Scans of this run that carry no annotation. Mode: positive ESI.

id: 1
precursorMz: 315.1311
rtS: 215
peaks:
105.0364:33.69
107.0525:20.89
133.0672:4.92
149.0637:100.00
150.0667:8.54
//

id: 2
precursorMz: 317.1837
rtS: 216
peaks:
105.0364:8.31
107.0522:100.00
108.0552:6.86
133.0684:25.76
145.0685:6.76
147.0843:12.51
149.0637:23.28
161.1006:4.19
187.1173:7.99
//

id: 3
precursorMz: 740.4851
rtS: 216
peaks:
87.0471:8.96
89.0629:57.08
107.0522:17.96
131.0743:7.44
133.0896:100.00
134.0932:5.22
175.1021:5.50
177.1168:57.18
178.1202:4.01
187.1180:4.44
221.1445:9.48
259.0992:8.01
265.1691:4.65
268.1050:53.27
281.1635:6.19
309.1979:4.04
355.1320:4.69
417.1891:18.73
417.6899:6.50
498.2162:68.95
498.7159:40.45
499.2180:14.12
499.7203:6.28
501.2245:12.23
517.1881:13.46
723.4599:21.14
724.4620:7.21
740.4876:20.51
//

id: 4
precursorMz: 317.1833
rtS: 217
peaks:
105.0367:21.35
107.0522:100.00
108.0555:7.96
133.0681:24.43
145.0685:5.80
147.0838:8.89
149.0636:58.25
150.0668:5.75
161.1017:4.81
187.1171:6.26
//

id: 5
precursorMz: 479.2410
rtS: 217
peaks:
107.0524:100.00
108.0552:5.96
121.0675:4.09
133.0679:23.72
145.0696:4.52
147.0843:13.37
149.0641:6.17
161.1015:8.17
173.0642:5.83
187.1173:23.60
281.1615:12.40
//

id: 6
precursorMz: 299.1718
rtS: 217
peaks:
95.0536:6.57
95.0902:8.61
105.0397:7.27
105.0732:9.72
107.0520:100.00
109.0680:8.98
111.0851:10.10
125.0610:6.06
131.0528:13.28
133.0693:13.98
147.0842:11.02
149.0631:17.41
149.1000:9.54
191.0944:7.68
191.1152:13.94
207.1429:10.28
209.1241:25.78
211.0788:24.40
219.0844:6.81
223.0801:6.99
225.0958:6.25
233.1030:8.84
237.0995:21.90
238.1001:6.34
249.1018:6.71
249.1548:11.80
279.1468:7.64
297.1741:11.94
//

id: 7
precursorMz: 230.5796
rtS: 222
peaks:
77.0423:6.90
95.0530:8.62
105.0378:100.00
106.0415:8.59
149.0647:52.15
150.0686:8.62
160.9964:7.09
163.0334:4.28
179.0072:17.60
197.0188:30.05
215.0300:47.19
216.0334:4.38
//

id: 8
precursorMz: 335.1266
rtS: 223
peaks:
105.0375:88.09
106.0410:7.32
145.0223:8.13
149.0647:18.84
160.9967:9.12
163.0334:21.44
179.0078:21.03
181.0444:15.03
197.0190:37.50
207.0610:15.45
215.0298:59.52
216.0333:4.41
225.0719:11.11
230.0779:100.00
231.0801:4.87
233.0407:4.56
249.0518:6.06
267.0630:35.77
285.0743:52.54
286.0779:6.16
//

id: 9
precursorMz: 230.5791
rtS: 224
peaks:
77.0423:7.69
95.0524:10.48
105.0377:100.00
106.0408:10.32
149.0648:50.78
150.0683:7.23
160.9960:10.15
163.0337:4.85
179.0075:24.15
197.0186:50.68
198.0221:4.03
215.0298:69.19
216.0322:4.66
//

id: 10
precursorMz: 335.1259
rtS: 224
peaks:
105.0374:100.00
106.0402:7.32
145.0226:5.66
149.0650:24.46
150.0674:4.98
160.9953:7.66
163.0330:23.60
179.0076:22.72
181.0449:14.87
197.0187:41.36
207.0613:12.13
215.0297:64.65
216.0322:6.35
225.0723:7.49
230.0779:91.31
233.0414:5.01
249.0518:6.95
267.0633:32.23
285.0737:50.49
286.0775:6.87
//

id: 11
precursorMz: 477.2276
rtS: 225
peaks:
99.0846:4.08
149.0640:6.88
151.0439:6.13
197.0633:5.69
199.0812:16.63
211.0821:23.94
212.0836:4.04
213.0967:11.38
223.0825:35.42
224.0853:6.47
225.0993:10.78
233.0869:7.22
237.0980:40.58
238.1042:10.22
250.1055:4.58
251.1155:14.66
261.1361:21.15
262.1384:5.79
265.1505:8.72
267.1643:7.54
279.1464:100.00
280.1508:23.38
283.0329:4.12
297.1578:91.99
298.1609:17.82
447.2518:4.20
//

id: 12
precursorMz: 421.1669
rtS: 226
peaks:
105.0364:14.27
149.0642:63.67
150.0676:5.10
197.0166:5.30
211.0708:8.93
211.1027:14.86
215.0309:8.61
229.0813:37.87
230.0842:4.77
233.0833:4.06
247.0923:100.00
248.0977:7.57
267.0630:4.89
421.1692:13.38
//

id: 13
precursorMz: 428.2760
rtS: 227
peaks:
58.0466:6.20
73.0312:17.60
80.0581:12.87
87.0482:9.47
89.0626:100.00
102.0713:14.50
105.0362:32.06
107.0731:7.84
107.0896:6.43
115.0810:5.62
127.0820:6.32
133.0905:56.30
134.0935:6.96
146.0997:10.17
147.0833:7.60
149.0670:7.37
153.0920:6.20
155.1129:5.67
177.1175:17.54
183.1100:5.91
209.1289:5.67
229.0511:18.30
230.0538:7.72
233.0846:44.92
247.0927:7.72
273.0808:14.67
285.0686:5.73
425.2360:8.72
//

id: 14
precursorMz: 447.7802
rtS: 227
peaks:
73.0327:9.62
80.0574:10.65
89.0629:93.73
102.0713:13.03
105.0364:17.32
124.0833:14.94
131.0754:11.60
133.0902:100.00
144.0824:16.13
149.0633:14.55
174.0784:15.82
177.1172:56.18
181.0551:10.73
196.0911:9.45
207.0614:17.32
218.1041:22.98
221.1465:10.01
233.0827:50.78
234.0894:32.33
235.0911:46.95
240.1199:14.14
247.0908:15.73
251.0889:30.20
277.1055:16.45
301.1021:10.01
303.1183:9.62
425.2383:23.76
425.7397:14.46
//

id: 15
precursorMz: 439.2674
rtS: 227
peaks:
89.0629:13.43
105.0358:4.65
133.0898:12.82
177.1180:5.37
212.9898:4.73
231.1060:5.11
233.0856:100.00
239.0071:6.09
283.0358:11.19
437.2630:9.23
//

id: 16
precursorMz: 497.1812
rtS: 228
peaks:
125.0649:7.48
149.0653:7.90
151.0435:100.00
152.0471:10.80
153.0593:12.12
169.0542:10.09
179.0063:5.80
185.0861:28.69
197.0206:6.80
215.0286:15.72
233.0842:5.93
251.1725:5.61
267.0607:10.96
267.1285:19.37
283.0924:8.93
284.0973:6.87
285.0365:5.87
285.0737:24.94
289.1089:13.64
295.0896:5.99
301.1049:46.24
302.1075:32.01
303.0409:10.86
303.1138:9.28
313.1053:5.77
319.1180:17.53
320.1215:7.70
490.7758:7.60
//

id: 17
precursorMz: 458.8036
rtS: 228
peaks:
73.0314:9.93
80.0573:9.55
87.0469:13.49
89.0630:100.00
102.0710:18.92
124.0855:17.18
133.0905:89.55
134.0927:8.40
144.0831:6.13
146.1010:7.07
149.0634:13.59
155.1041:11.01
177.1173:51.17
221.1437:10.24
232.0768:14.15
233.0849:75.15
234.0904:9.65
247.0652:21.70
249.1528:9.69
251.1700:58.40
252.1707:6.73
261.1210:5.51
285.0738:6.48
299.0674:12.68
301.1050:10.97
302.1064:5.26
317.0747:5.78
457.2482:9.09
//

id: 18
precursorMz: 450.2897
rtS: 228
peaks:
58.0479:5.55
73.0327:18.55
80.0585:11.21
87.0471:10.88
89.0631:100.00
102.0711:28.05
105.0357:6.59
124.0845:21.64
131.0712:6.37
133.0907:89.50
134.0927:5.40
146.0980:8.23
149.0643:15.34
163.0817:4.25
177.1183:17.40
197.0176:4.06
209.0888:4.66
215.0287:4.51
221.1465:5.51
233.0843:13.45
239.1327:4.06
247.0963:4.99
251.1703:4.32
267.0634:4.10
283.0374:4.32
285.0727:6.41
447.7457:4.06
//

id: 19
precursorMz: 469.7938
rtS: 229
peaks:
73.0330:6.30
87.0470:9.92
89.0632:75.53
102.0720:13.23
124.0865:7.04
133.0899:100.00
134.0936:9.08
144.0813:17.99
149.0634:9.11
166.0924:8.32
177.1183:45.55
196.0933:8.63
207.0596:8.77
218.1053:8.35
221.1443:9.02
233.0835:20.32
240.1198:7.71
251.0868:10.90
261.1173:36.20
262.1307:7.06
265.1734:5.80
277.1006:12.47
306.1639:6.56
321.1316:9.22
328.1728:6.50
447.2478:14.15
467.2437:7.76
467.2791:18.70
//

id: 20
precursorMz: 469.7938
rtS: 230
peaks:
87.0497:18.09
89.0635:78.96
102.0716:19.36
105.0369:29.03
123.0840:12.77
124.0849:15.00
131.0906:45.31
133.0889:89.21
137.0617:21.59
149.0646:43.33
163.0810:14.44
177.1168:54.83
215.0316:20.90
233.0842:66.06
249.0514:12.77
257.0829:17.11
259.0732:16.97
261.1161:100.00
262.1180:29.32
263.0660:14.44
263.0971:20.62
271.0963:12.90
273.0780:13.60
277.1009:27.20
283.0346:20.06
285.0697:13.75
467.2725:50.34
468.2789:34.50
//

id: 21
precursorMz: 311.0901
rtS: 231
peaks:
92.0528:20.94
108.0479:36.79
154.0657:11.16
155.0734:7.54
156.0162:39.04
156.0816:100.00
157.0846:6.47
173.0633:7.40
218.0292:6.81
230.0860:4.04
245.1109:10.89
311.0900:17.09
//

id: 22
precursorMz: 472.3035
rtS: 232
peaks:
73.0323:21.40
80.0581:19.96
87.0480:13.68
89.0630:100.00
90.0708:5.36
102.0707:24.37
105.0367:5.36
111.0753:6.46
124.0848:24.13
131.0889:7.03
133.0897:90.48
134.0931:5.93
146.0968:8.70
149.0630:20.00
155.1047:6.57
177.1165:37.26
215.0273:7.41
233.0856:21.20
249.1544:4.98
261.1162:20.10
263.0958:23.30
265.1506:6.81
267.0613:8.67
283.0332:8.86
285.0693:7.11
295.0574:6.42
313.0698:4.49
469.2869:8.63
//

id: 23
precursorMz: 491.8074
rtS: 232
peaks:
73.0322:6.66
80.0582:7.55
87.0469:9.12
89.0629:81.79
102.0706:12.51
107.0723:5.13
124.0846:10.41
131.0742:6.49
133.0900:100.00
134.0933:4.79
144.0815:21.02
146.0962:5.40
155.1040:11.52
166.0964:13.10
175.1010:4.83
177.1169:45.04
196.0913:5.53
218.1056:5.92
221.1425:11.22
233.0780:5.30
240.1188:6.59
263.0943:4.61
281.1865:4.86
283.1850:5.08
284.1471:5.58
285.0731:6.17
469.2613:6.73
490.2649:4.14
//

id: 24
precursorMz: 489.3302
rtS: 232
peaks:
73.0329:9.63
80.0576:5.52
87.0473:12.09
89.0630:78.81
102.0712:7.90
124.0852:20.23
131.0719:5.01
133.0898:100.00
144.0814:20.97
146.0972:9.63
149.0656:7.98
155.1045:13.06
166.0956:11.15
177.1165:56.59
179.0067:5.12
188.1101:6.41
197.0164:5.09
215.0288:10.52
221.1467:10.80
233.0832:14.32
240.1229:5.87
251.0889:7.82
262.1305:7.71
277.1053:14.83
281.1434:8.33
281.1780:6.57
469.2613:5.32
469.7646:7.51
//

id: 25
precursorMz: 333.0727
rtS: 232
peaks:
105.0368:35.13
149.0644:100.00
150.0680:11.93
181.0558:4.18
197.0169:5.82
209.0774:5.09
215.0285:12.26
285.0753:4.34
333.0709:4.48
//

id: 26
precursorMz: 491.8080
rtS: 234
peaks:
73.0320:13.50
80.0583:14.64
87.0470:13.55
89.0632:76.42
102.0710:38.11
105.0364:6.07
111.0768:13.60
124.0845:23.30
133.0901:100.00
134.0920:5.64
146.0996:7.37
149.0657:10.63
155.1059:13.93
177.1172:31.01
179.0038:5.09
197.0172:10.24
215.0300:13.06
233.0842:8.51
247.0955:5.91
267.0623:14.75
268.0122:5.91
281.0211:22.12
282.0240:5.47
283.0555:6.61
285.0716:16.37
303.0409:15.55
469.2577:5.26
489.2869:5.64
//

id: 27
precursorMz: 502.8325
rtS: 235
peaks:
73.0319:5.62
80.0588:8.67
87.0488:11.82
89.0635:82.76
102.0718:15.84
105.0360:4.87
111.0766:4.98
124.0845:12.55
133.0905:100.00
134.0927:9.39
144.0818:9.77
146.0991:8.58
155.1043:7.07
177.1187:37.52
181.0538:4.93
215.0281:11.42
221.1465:8.23
233.0872:7.51
267.0602:5.88
277.1122:5.16
285.0736:12.51
295.0609:10.28
295.1605:5.04
313.0669:9.27
501.2740:4.49
//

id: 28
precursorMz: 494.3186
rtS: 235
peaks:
73.0329:9.69
80.0566:12.67
87.0485:9.74
89.0633:70.61
102.0711:24.61
107.0524:7.00
111.0778:11.82
117.0934:6.70
124.0846:17.66
133.0905:100.00
134.0945:6.46
149.0655:10.23
177.1193:21.68
179.0063:9.44
197.0186:13.94
215.0316:25.02
233.0839:34.84
249.0500:8.71
267.0628:28.81
277.1119:6.95
283.1616:7.24
285.0366:6.52
285.0742:60.35
301.1057:9.26
303.0405:29.42
311.0912:6.15
491.2438:8.77
491.2787:12.00
//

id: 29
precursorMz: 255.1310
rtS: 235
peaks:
105.0377:95.02
106.0409:6.88
121.0321:12.94
149.0647:100.00
150.0677:6.50
151.0796:4.12
//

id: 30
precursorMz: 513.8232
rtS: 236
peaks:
87.0471:10.99
89.0634:74.95
95.0874:13.21
102.0712:23.10
103.0414:11.07
109.1039:30.56
124.0854:17.02
127.0422:19.09
133.0904:100.00
135.1206:44.95
137.0988:16.12
144.0812:18.40
151.1536:20.27
155.1046:13.56
166.0931:10.44
175.1540:28.49
177.1176:40.59
181.0529:10.65
193.1649:52.50
211.1761:65.00
221.1442:15.77
233.0858:27.39
277.1086:13.49
283.0321:11.14
285.0745:15.22
303.1319:18.19
305.1475:23.52
307.1611:11.62
//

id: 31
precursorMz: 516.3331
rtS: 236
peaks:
73.0325:16.78
80.0585:23.32
87.0490:10.05
89.0634:74.76
90.0657:4.90
102.0714:38.53
103.0416:6.88
109.1053:7.84
124.0856:27.51
127.0430:7.62
131.0763:5.96
133.0903:100.00
134.0927:5.80
135.1214:20.36
145.0539:4.77
146.1006:13.51
151.1534:6.56
155.1084:9.48
175.1538:11.79
177.1186:34.35
193.1638:22.77
211.1733:20.26
215.0253:5.28
221.1462:8.81
233.0855:11.43
283.0338:5.00
305.1465:31.10
513.2934:7.78
//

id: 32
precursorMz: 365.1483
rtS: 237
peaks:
99.0474:17.82
105.0382:61.95
121.0334:31.04
139.0582:15.85
149.0630:57.46
152.0648:30.90
161.0716:43.57
163.0791:26.01
174.0786:31.30
196.0916:43.85
197.0189:55.34
207.0612:52.97
215.0297:68.29
218.1073:19.41
225.0735:15.45
233.0764:40.42
240.1234:25.36
251.0888:80.96
251.1335:16.25
277.1065:31.30
285.0762:34.74
307.1569:20.47
321.1334:21.93
347.1980:18.35
349.2123:20.47
363.1915:48.06
363.2250:30.63
365.1494:100.00
//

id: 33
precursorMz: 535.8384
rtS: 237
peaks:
80.0586:5.33
87.0481:7.74
89.0630:69.32
102.0712:8.03
124.0856:9.06
133.0908:100.00
134.0923:7.23
144.0817:29.32
146.0988:5.45
155.1062:6.68
166.0963:16.33
177.1183:48.87
178.1237:4.10
188.1095:7.10
218.1059:5.06
221.1456:10.85
240.1215:4.45
277.1106:5.36
325.1405:4.18
513.2941:6.32
533.3127:4.49
534.3010:4.10
//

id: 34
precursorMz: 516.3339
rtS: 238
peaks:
73.0320:9.64
80.0570:13.89
87.0485:8.60
89.0635:56.84
102.0722:19.91
105.0372:7.01
107.0730:4.25
109.1066:5.93
124.0844:15.70
133.0912:53.08
135.0842:5.20
155.1067:10.59
177.1188:20.68
197.0181:5.02
233.0871:23.35
235.0901:5.07
259.0966:4.30
277.1070:8.91
277.1537:5.52
291.0931:7.06
303.1298:4.66
305.1454:100.00
306.1499:13.71
307.1571:12.35
307.1971:5.97
317.0992:4.89
329.1322:4.25
513.2845:4.71
//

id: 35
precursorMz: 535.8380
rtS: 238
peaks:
73.0321:12.39
87.0470:9.33
89.0636:65.08
102.0725:9.83
105.0370:9.83
124.0849:19.79
133.0903:100.00
144.0825:35.07
151.0430:9.58
155.1050:6.88
166.0957:16.47
177.1191:47.77
181.0542:14.09
196.0939:7.20
221.1503:9.14
233.0835:13.84
265.1100:8.83
277.1061:21.92
285.0763:7.14
295.1271:7.89
307.2011:7.52
323.0905:7.83
323.1580:11.83
325.1356:27.93
326.1399:8.20
337.1164:14.15
421.1653:6.95
533.2919:10.46
//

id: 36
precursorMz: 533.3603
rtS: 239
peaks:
80.0581:8.19
87.0485:8.59
89.0635:40.31
102.0712:12.34
103.0430:14.36
123.0840:6.69
124.0862:9.57
131.0793:5.02
133.0904:41.46
144.0809:15.62
155.1046:4.96
177.1182:25.95
183.1084:4.73
205.0875:7.38
233.0874:15.62
259.0891:4.84
265.1123:12.57
277.1118:10.61
277.1461:10.78
279.1689:6.34
303.1295:6.40
307.1546:5.25
321.1473:6.63
321.1773:20.30
325.1380:100.00
325.2139:6.86
326.1358:7.15
531.2770:8.42
//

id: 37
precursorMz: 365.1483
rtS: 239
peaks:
105.0383:20.18
107.0894:9.74
121.1036:11.25
133.1067:10.67
149.0284:9.40
149.0651:19.03
153.0965:9.86
161.1029:12.18
165.0980:16.24
168.0805:10.09
174.0811:9.05
179.0086:9.74
197.0199:21.46
215.0300:37.48
249.1173:10.79
251.0948:10.79
251.1353:10.67
259.0968:10.79
267.0529:10.44
277.1015:14.03
285.0707:22.85
299.0981:16.24
317.1021:24.71
347.1930:23.44
349.2123:27.72
363.1930:40.61
363.2265:68.46
365.1504:100.00
//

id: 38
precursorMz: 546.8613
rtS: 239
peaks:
80.0584:5.98
87.0480:6.40
89.0635:49.46
102.0720:9.75
124.0846:11.41
133.0907:64.45
134.0943:4.96
144.0821:6.51
155.1048:5.47
177.1184:23.74
221.1470:5.74
233.0863:20.59
335.1911:4.09
337.1157:100.00
338.1190:18.32
545.3055:5.27
//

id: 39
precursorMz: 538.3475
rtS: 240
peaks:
73.0329:9.57
80.0587:17.80
87.0483:13.46
89.0632:67.09
102.0718:37.04
105.0376:5.74
111.0787:4.71
124.0857:34.74
131.0749:4.64
133.0906:100.00
134.0931:5.81
146.0987:14.71
149.0671:6.31
151.0428:4.54
155.1053:12.05
175.1009:4.61
177.1172:26.88
181.0543:7.87
221.1450:4.64
230.0785:5.35
243.0967:5.39
261.1126:9.50
265.1126:9.50
325.1357:42.11
326.1421:13.11
337.1172:10.57
535.3082:10.21
536.3153:5.78
//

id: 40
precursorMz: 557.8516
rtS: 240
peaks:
87.0484:11.38
89.0636:59.77
124.0876:8.35
131.0740:8.01
133.0909:100.00
134.0941:6.32
144.0824:26.81
146.1004:5.55
155.1067:7.76
166.0964:12.25
177.1182:42.82
188.1097:7.24
221.1459:16.31
233.0837:5.75
259.0985:6.04
262.1357:4.19
277.1064:8.65
349.1700:5.62
349.2080:7.17
351.1893:5.93
//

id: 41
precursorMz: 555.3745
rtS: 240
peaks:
80.0580:10.32
87.0470:4.58
89.0637:61.47
90.0667:4.98
102.0729:7.78
103.0426:4.94
124.0838:7.89
133.0910:100.00
134.0939:6.29
144.0808:16.25
146.0985:6.03
149.0648:5.70
155.1059:13.92
166.0961:14.17
177.1183:44.63
178.1232:6.87
188.1091:9.52
221.1472:10.97
239.1548:4.32
251.0905:4.32
259.0727:7.23
261.1110:6.54
277.1008:7.09
285.0767:4.83
325.1185:6.79
347.1917:5.49
535.3091:5.16
553.3222:15.73
//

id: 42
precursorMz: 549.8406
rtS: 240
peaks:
89.0632:13.49
102.0714:4.22
133.0906:20.02
134.0938:4.02
144.0803:4.15
177.1189:7.72
233.0854:16.44
337.1163:100.00
338.1189:23.00
365.1489:5.22
//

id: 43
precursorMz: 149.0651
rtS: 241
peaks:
77.0429:21.63
95.0526:38.09
105.0388:100.00
106.0424:6.37
149.0651:15.73
//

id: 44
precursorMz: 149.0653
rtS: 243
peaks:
77.0420:17.87
95.0531:34.52
105.0389:100.00
106.0425:9.10
149.0645:16.64
//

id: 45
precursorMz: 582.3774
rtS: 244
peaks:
73.0317:11.74
80.0585:14.71
87.0462:9.71
89.0636:64.21
102.0718:24.26
103.0432:6.30
107.0552:4.18
107.0736:7.15
111.0780:8.97
124.0854:33.96
131.0754:7.29
133.0904:100.00
146.1002:10.42
155.1043:12.74
177.1181:40.58
185.0458:5.26
221.1479:6.10
267.1669:14.33
268.1713:4.28
317.1207:5.06
337.1187:9.31
501.1954:4.05
579.3149:4.21
579.3768:4.96
//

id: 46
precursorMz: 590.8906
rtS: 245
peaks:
80.0580:6.90
87.0478:11.69
89.0632:59.38
90.0682:4.47
102.0707:17.31
107.0527:12.44
124.0857:11.60
133.0542:5.73
133.0907:100.00
134.0933:4.58
144.0830:16.86
146.1000:7.38
147.0867:5.31
155.1041:8.61
166.0959:7.80
175.1045:7.43
177.1189:48.36
187.1200:5.06
189.1333:8.25
221.1477:10.76
265.1751:4.42
283.1799:8.25
307.1796:16.08
337.1187:8.22
349.1918:6.60
361.1931:4.56
373.1966:4.70
589.3369:7.89
//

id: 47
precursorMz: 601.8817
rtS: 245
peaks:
73.0326:4.39
80.0585:4.53
87.0488:8.53
89.0638:74.07
102.0715:12.95
107.0537:5.55
111.0749:6.37
124.0855:12.88
131.0743:8.17
133.0910:100.00
134.0938:7.32
144.0832:33.23
146.0971:4.78
155.1051:7.32
166.0960:19.74
175.1013:4.71
177.1192:53.71
178.1213:4.46
188.1096:9.02
210.1229:6.09
221.1464:18.79
283.1820:7.53
291.1661:5.48
337.1148:6.93
365.1476:11.18
391.2129:4.39
407.0756:9.69
409.0665:4.39
//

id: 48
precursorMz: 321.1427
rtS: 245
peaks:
98.9789:17.09
105.0383:25.54
133.0702:23.21
137.1038:26.59
147.0861:19.20
147.1219:23.21
149.0648:34.59
197.0214:21.31
215.0302:30.59
233.0835:17.09
305.1838:38.82
319.1578:16.88
321.1409:100.00
//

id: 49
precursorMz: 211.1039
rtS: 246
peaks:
77.0418:5.76
95.0527:10.24
105.0377:100.00
106.0423:6.26
149.0649:48.24
150.0682:4.67
//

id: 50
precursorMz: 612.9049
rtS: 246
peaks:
80.0590:7.81
87.0485:5.47
89.0640:66.21
102.0723:13.85
107.0539:9.43
124.0866:6.59
131.0757:7.37
133.0529:4.14
133.0911:100.00
134.0922:5.52
144.0813:15.70
155.1050:12.82
166.0970:7.14
175.1011:5.81
177.1180:40.60
188.1082:4.19
221.1463:7.89
267.1604:4.48
283.1821:8.78
307.1749:4.14
337.1183:7.48
357.1503:4.56
611.3493:15.19
//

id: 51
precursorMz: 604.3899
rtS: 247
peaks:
73.0327:6.06
80.0571:7.80
87.0491:18.14
89.0635:70.31
102.0720:27.64
107.0526:8.30
124.0849:26.83
131.0756:9.74
133.0912:100.00
134.0954:8.20
146.1012:7.56
155.1047:13.32
168.1110:8.10
177.1189:31.15
200.1707:8.05
221.1470:9.84
251.1008:10.74
261.1208:6.31
283.1802:7.01
285.0785:7.01
289.1564:6.02
291.1678:10.04
323.1920:8.15
337.1282:5.47
357.1532:6.21
365.1524:11.83
391.2213:5.12
601.3465:5.27
//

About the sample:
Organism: Homo sapiens
Acquired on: maXis
Study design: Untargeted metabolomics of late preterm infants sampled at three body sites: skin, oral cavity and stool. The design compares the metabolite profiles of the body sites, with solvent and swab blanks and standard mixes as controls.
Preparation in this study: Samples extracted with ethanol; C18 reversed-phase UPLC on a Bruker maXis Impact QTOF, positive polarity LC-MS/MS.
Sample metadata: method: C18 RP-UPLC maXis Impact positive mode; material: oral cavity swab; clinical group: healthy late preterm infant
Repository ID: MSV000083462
